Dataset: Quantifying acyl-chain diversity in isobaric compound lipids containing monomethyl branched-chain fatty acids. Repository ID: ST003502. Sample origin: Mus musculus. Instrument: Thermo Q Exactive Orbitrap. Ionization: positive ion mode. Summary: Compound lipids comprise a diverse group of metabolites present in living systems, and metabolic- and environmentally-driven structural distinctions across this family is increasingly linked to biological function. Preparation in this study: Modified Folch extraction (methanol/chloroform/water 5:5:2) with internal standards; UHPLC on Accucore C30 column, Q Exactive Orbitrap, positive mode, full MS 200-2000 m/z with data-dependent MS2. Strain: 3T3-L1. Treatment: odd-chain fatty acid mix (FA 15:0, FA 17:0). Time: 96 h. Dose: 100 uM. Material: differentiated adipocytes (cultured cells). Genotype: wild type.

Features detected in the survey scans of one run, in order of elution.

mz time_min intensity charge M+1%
874.785 15.07 7.7e5 1 66
792.706 15.07 6.9e5 1 44
702.212 15.07 4.2e5 1 58
796.735 15.07 4.1e5 1 57
834.753 15.07 3.5e5 1 56
822.752 15.16 1.3e6 1 49
820.737 15.16 1.2e6 1 63
848.768 15.16 1.1e6 1 65
850.782 15.16 7.2e5 - -
846.753 15.16 5.6e5 1 61
818.722 15.16 5.6e5 1 43
794.721 15.16 3.9e5 - -
874.784 15.16 3.5e5 1 62
701.618 15.16 4.4e5 - -
822.752 15.24 2.9e6 1 54
820.737 15.24 2.7e6 1 57
848.768 15.24 2.5e6 1 54
850.783 15.24 1.9e6 1 49
846.753 15.24 1.3e6 1 58
818.722 15.24 9.6e5 1 63
876.799 15.24 9.4e5 1 63
709.417 15.24 9.1e5 - -
794.721 15.24 8.5e5 1 41
874.784 15.24 7.6e5 1 56
792.706 15.24 5.6e5 1 44
796.736 15.24 3.6e5 1 55
722.430 15.27 2.5e6 1 42
666.367 15.27 2.2e6 1 39
621.309 15.27 2.1e6 1 36
708.414 15.27 1.9e6 - -
638.336 15.27 6.0e5 1 42
694.398 15.27 4.9e5 1 41
643.291 15.28 4.8e5 1 37
820.737 15.35 1.6e6 1 58
848.769 15.35 1.5e6 - -
822.753 15.35 1.5e6 1 64
846.753 15.35 7.2e5 1 69
818.722 15.35 6.6e5 1 57
794.721 15.35 4.5e5 1 62
874.785 15.35 4.5e5 1 69
792.706 15.35 3.9e5 - -
804.545 15.36 3.3e6 - -
874.784 15.38 5.6e5 - -
877.803 15.38 4.6e5 - -
819.725 15.38 4.0e5 - -
820.737 15.41 2.2e6 1 56
848.768 15.41 2.0e6 1 61
822.753 15.41 2.0e6 1 63
850.783 15.41 1.5e6 1 48
846.753 15.41 1.1e6 1 59
818.722 15.41 8.6e5 - -
876.800 15.41 6.9e5 - -
794.721 15.41 5.7e5 1 62
792.706 15.41 4.8e5 1 49
368.424 15.46 5.0e5 1 31
393.289 15.50 2.2e6 - -
822.752 15.51 1.5e6 1 50
820.737 15.51 1.3e6 1 54
848.768 15.51 1.2e6 1 59
850.783 15.51 9.8e5 1 46
846.753 15.51 6.8e5 1 47
876.800 15.51 5.2e5 1 57
818.722 15.51 4.6e5 - -
874.785 15.51 3.6e5 - -
794.721 15.51 3.5e5 1 64
422.326 15.51 1.1e6 - -
415.272 15.51 9.7e5 - -
822.752 15.54 2.4e6 1 53
820.737 15.54 2.3e6 1 61
848.768 15.54 2.2e6 1 62
850.783 15.54 1.6e6 1 50
846.753 15.54 1.2e6 1 57
876.799 15.54 8.7e5 1 60
818.722 15.54 7.6e5 - -
874.785 15.54 6.0e5 1 77
792.706 15.54 4.5e5 - -
822.752 15.56 3.0e6 1 52
848.768 15.56 2.8e6 1 50
820.737 15.56 2.7e6 1 57
850.783 15.56 1.9e6 1 58
846.753 15.56 1.3e6 1 56
876.800 15.56 1.1e6 1 54
818.722 15.56 9.4e5 1 53
794.721 15.56 7.5e5 1 57
874.785 15.56 6.8e5 1 65
792.705 15.56 5.4e5 1 45
796.736 15.56 3.6e5 1 49
391.257 15.58 3.8e5 - -
430.243 15.60 9.9e5 - -
822.752 15.65 2.9e6 1 57
848.768 15.65 2.8e6 1 55
820.737 15.65 2.7e6 1 60
850.783 15.65 1.9e6 1 53
846.753 15.65 1.3e6 1 59
876.799 15.65 1.1e6 1 51
818.722 15.65 1.0e6 1 58
874.784 15.65 8.3e5 1 54
794.721 15.65 7.7e5 1 53
792.706 15.65 5.4e5 1 50
796.737 15.65 3.8e5 - -
